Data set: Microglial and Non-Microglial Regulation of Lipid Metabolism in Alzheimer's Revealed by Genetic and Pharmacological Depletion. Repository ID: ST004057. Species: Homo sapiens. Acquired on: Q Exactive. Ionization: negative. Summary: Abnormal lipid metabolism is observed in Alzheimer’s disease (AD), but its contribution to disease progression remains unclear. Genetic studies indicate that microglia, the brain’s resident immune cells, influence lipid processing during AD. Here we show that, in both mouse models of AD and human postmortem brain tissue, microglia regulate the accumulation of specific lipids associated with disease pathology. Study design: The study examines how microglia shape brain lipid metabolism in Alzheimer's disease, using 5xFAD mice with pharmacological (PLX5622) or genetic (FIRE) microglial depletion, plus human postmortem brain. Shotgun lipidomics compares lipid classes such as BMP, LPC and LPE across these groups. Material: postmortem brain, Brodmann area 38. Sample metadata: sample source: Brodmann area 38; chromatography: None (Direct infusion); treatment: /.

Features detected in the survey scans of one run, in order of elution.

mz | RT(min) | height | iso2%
858.614 | 3.65 | 6.4e4 | -
878.620 | 3.65 | 6.2e4 | -
570.335 | 3.65 | 6.1e4 | -
761.546 | 3.65 | 4.8e4 | -
908.529 | 3.65 | 1.0e5 | -
760.533 | 3.65 | 1.0e5 | -
825.925 | 3.65 | 9.9e4 | -
685.584 | 3.65 | 9.9e4 | -
848.630 | 3.65 | 9.3e4 | -
878.489 | 3.65 | 8.9e4 | -
844.555 | 3.65 | 8.6e4 | -
660.948 | 3.65 | 8.4e4 | -
804.560 | 3.65 | 8.2e4 | -
752.543 | 3.65 | 7.7e4 | -
723.490 | 3.65 | 7.0e4 | -
618.372 | 3.66 | 8.4e4 | -
776.502 | 3.66 | 7.9e4 | -
868.943 | 3.66 | 7.8e4 | -
816.525 | 3.66 | 7.4e4 | -
810.938 | 3.66 | 6.8e4 | -
732.475 | 3.66 | 6.1e4 | -
800.573 | 3.66 | 5.8e4 | -
875.921 | 3.67 | 7.6e4 | -
766.509 | 3.68 | 9.6e4 | -
752.842 | 3.69 | 8.4e4 | -
625.939 | 3.69 | 7.4e4 | -
957.780 | 3.69 | 5.1e4 | -
559.467 | 3.70 | 6.6e4 | -
753.556 | 3.71 | 8.7e4 | -
745.515 | 3.71 | 6.8e4 | -
988.835 | 3.71 | 6.5e4 | -
864.643 | 3.71 | 6.2e4 | -
768.539 | 3.71 | 5.9e4 | -
588.488 | 3.71 | 5.0e4 | -
586.858 | 3.72 | 4.4e4 | -
994.934 | 3.72 | 4.2e4 | -
775.928 | 3.73 | 9.8e4 | -
665.433 | 3.74 | 4.7e4 | -
804.530 | 3.75 | 7.2e4 | -
700.494 | 3.75 | 5.7e4 | -
580.358 | 3.75 | 5.5e4 | -
973.829 | 3.76 | 5.8e4 | -
755.571 | 3.77 | 6.7e4 | -
780.581 | 3.77 | 5.7e4 | -
794.942 | 3.77 | 4.5e4 | -
558.950 | 3.78 | 6.4e4 | -
731.499 | 3.79 | 1.0e5 | -
760.541 | 3.79 | 6.5e4 | -
723.510 | 3.79 | 6.3e4 | -
721.330 | 3.79 | 6.2e4 | -
820.578 | 3.79 | 5.7e4 | -
878.621 | 3.79 | 5.8e4 | -
828.453 | 3.80 | 5.9e4 | -
728.506 | 3.81 | 8.6e4 | -
690.938 | 3.81 | 6.0e4 | -
930.662 | 3.81 | 5.3e4 | -
910.930 | 3.81 | 4.8e4 | -
582.450 | 3.82 | 8.1e4 | -
581.365 | 3.82 | 5.6e4 | -
864.603 | 3.83 | 7.5e4 | -
957.779 | 3.83 | 7.0e4 | -
880.505 | 3.83 | 6.9e4 | -
769.527 | 3.83 | 6.8e4 | -
682.439 | 3.83 | 5.5e4 | -
724.426 | 3.83 | 5.5e4 | -
788.587 | 3.84 | 9.7e4 | -
673.388 | 3.84 | 9.4e4 | -
603.507 | 3.84 | 9.4e4 | -
685.584 | 3.84 | 9.2e4 | -
560.449 | 3.84 | 8.4e4 | -
823.560 | 3.84 | 8.2e4 | -
585.483 | 3.84 | 7.7e4 | -
766.564 | 3.84 | 7.1e4 | -
551.185 | 3.84 | 6.7e4 | -
789.571 | 3.84 | 5.8e4 | -
647.459 | 3.85 | 1.0e5 | -
822.594 | 3.85 | 6.1e4 | -
783.530 | 3.87 | 8.8e4 | -
780.584 | 3.87 | 8.6e4 | -
874.646 | 3.87 | 7.1e4 | -
801.398 | 3.87 | 6.4e4 | -
710.944 | 3.87 | 5.6e4 | -
591.223 | 3.87 | 5.6e4 | -
586.859 | 3.87 | 4.7e4 | -
855.494 | 3.88 | 7.6e4 | -
574.309 | 3.89 | 7.6e4 | -
736.434 | 3.89 | 7.6e4 | -
760.542 | 3.91 | 7.7e4 | -
579.273 | 3.91 | 5.1e4 | -
878.489 | 3.93 | 7.1e4 | -
809.662 | 3.93 | 8.0e4 | -
595.883 | 3.95 | 8.8e4 | -
597.469 | 3.97 | 6.1e4 | -
632.324 | 3.97 | 5.2e4 | -
